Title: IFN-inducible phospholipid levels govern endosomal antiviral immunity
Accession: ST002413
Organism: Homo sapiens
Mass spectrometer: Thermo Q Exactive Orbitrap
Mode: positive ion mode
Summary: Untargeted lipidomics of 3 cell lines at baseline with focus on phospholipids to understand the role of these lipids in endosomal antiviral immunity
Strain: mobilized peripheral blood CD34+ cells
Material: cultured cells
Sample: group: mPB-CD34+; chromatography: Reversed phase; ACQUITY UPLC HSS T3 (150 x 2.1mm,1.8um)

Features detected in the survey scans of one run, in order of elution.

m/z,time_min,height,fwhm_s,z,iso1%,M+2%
285.2256,2.82,1.0e4,153,-,-,-
242.0895,2.82,7.0e3,58,-,-,-
221.1539,2.82,6.7e3,210,-,-,-
158.1905,2.82,5.9e3,29,-,-,-
355.8014,2.82,5.6e3,20,-,-,-
500.3070,2.84,1.0e4,4,-,-,-
186.0797,2.85,1.7e4,237,-,-,-
496.9004,2.85,6.3e3,29,-,-,-
141.0054,2.85,6.0e3,18,-,-,-
156.0788,2.85,5.7e3,20,-,-,-
260.0568,2.85,5.6e3,11,-,-,-
256.9859,2.87,6.4e3,95,-,-,-
200.0231,2.88,2.6e4,242,-,-,-
225.1488,2.88,2.3e4,5,-,-,-
255.2067,2.88,9.5e3,211,-,-,-
278.9921,2.88,8.0e3,111,-,-,-
134.1446,2.88,6.3e3,27,-,-,-
126.0910,2.88,5.7e3,26,-,-,-
578.9036,2.88,5.5e3,26,-,-,-
241.1797,2.91,7.1e3,127,-,-,-
127.1281,2.93,5.9e3,16,-,-,-
162.0089,2.93,5.6e3,15,-,-,-
403.1755,2.94,2.1e4,5,-,-,-
237.9902,2.94,1.3e4,114,-,-,-
140.9914,2.94,1.0e4,280,-,-,-
278.9316,2.96,1.2e4,149,-,-,-
281.9429,2.96,1.2e4,151,-,-,-
158.0490,2.97,4.9e4,346,-,-,-
141.1333,2.97,1.0e4,27,-,-,-
284.9963,2.97,5.5e3,7,-,-,-
132.1336,2.99,1.3e4,30,-,-,-
141.0914,2.99,7.6e3,17,-,-,-
477.3806,3.00,5.4e4,5,-,-,-
463.3646,3.00,5.2e4,4,-,-,-
393.2861,3.00,2.1e4,4,-,-,-
376.2597,3.00,1.9e4,2,-,-,-
177.9809,3.00,6.6e3,83,-,-,-
500.3069,3.02,1.5e4,4,-,-,-
198.0441,3.02,5.7e3,26,-,-,-
272.2221,3.03,8.7e3,38,-,-,-
141.0054,3.03,5.9e3,4,-,-,-
229.1800,3.03,5.7e3,83,-,-,-
430.2440,3.05,4.1e4,4,-,-,-
344.9847,3.06,6.6e3,33,-,-,-
127.1280,3.06,6.4e3,6,-,-,-
285.2062,3.06,5.4e3,15,-,-,-
258.2066,3.08,6.9e3,7,-,-,-
196.1811,3.08,6.5e3,42,-,-,-
132.1333,3.09,1.4e4,18,-,-,-
143.9811,3.09,1.3e4,261,-,-,-
578.9033,3.09,7.5e3,7,-,-,-
134.1439,3.09,6.4e3,44,-,-,-
266.2116,3.09,6.2e3,11,-,-,-
204.0901,3.09,6.1e3,16,-,-,-
279.0419,3.09,5.6e3,16,-,-,-
126.0913,3.11,6.1e3,20,-,-,-
202.9943,3.12,1.9e4,277,-,-,-
270.2065,3.12,9.5e3,252,-,-,-
141.9893,3.12,9.0e3,178,-,-,-
156.1603,3.12,7.8e3,10,-,-,-
127.1276,3.12,6.2e3,13,-,-,-
204.9228,3.12,5.6e3,8,-,-,-
260.0809,3.14,1.3e4,286,-,-,-
172.1697,3.15,8.7e4,5,1,10,-
314.2693,3.15,8.0e3,108,-,-,-
401.3413,3.18,1.2e4,18,-,-,-
241.0258,3.18,9.0e3,151,-,-,-
238.2280,3.18,6.6e3,21,-,-,-
193.1226,3.18,6.3e3,91,-,-,-
165.1388,3.18,5.6e3,30,-,-,-
184.0570,3.20,6.0e3,55,-,-,-
177.9809,3.20,5.8e3,13,-,-,-
299.9157,3.21,9.3e3,140,-,-,-
257.0212,3.21,6.8e3,78,-,-,-
327.2015,3.21,5.7e3,16,-,-,-
210.1968,3.21,5.4e3,13,-,-,-
246.2430,3.23,2.1e4,9,-,-,-
127.1279,3.23,5.8e3,24,-,-,-
471.3071,3.24,3.7e4,4,-,-,-
178.1592,3.24,6.1e3,16,-,-,-
142.9914,3.26,8.3e3,139,-,-,-
126.0910,3.27,6.0e3,13,-,-,-
149.0599,3.29,1.7e4,7,-,-,-
141.1329,3.29,1.2e4,35,-,-,-
337.1048,3.29,9.7e3,4,-,-,-
315.1230,3.29,6.0e3,5,-,-,-
362.9573,3.30,6.4e3,68,-,-,-
171.1324,3.32,8.0e3,149,-,-,-
486.3624,3.32,5.5e3,9,-,-,-
225.1964,3.33,7.0e3,50,-,-,-
227.2064,3.33,6.4e3,11,-,-,-
240.0657,3.33,5.7e3,11,-,-,-
177.0436,3.36,1.4e4,255,-,-,-
168.1134,3.36,7.6e3,194,-,-,-
255.1593,3.36,7.5e3,7,-,-,-
363.9552,3.36,7.3e3,53,-,-,-
162.0089,3.36,7.0e3,34,-,-,-
129.1106,3.36,6.3e3,113,-,-,-
155.1006,3.36,5.6e3,42,-,-,-
194.1542,3.36,5.6e3,24,-,-,-
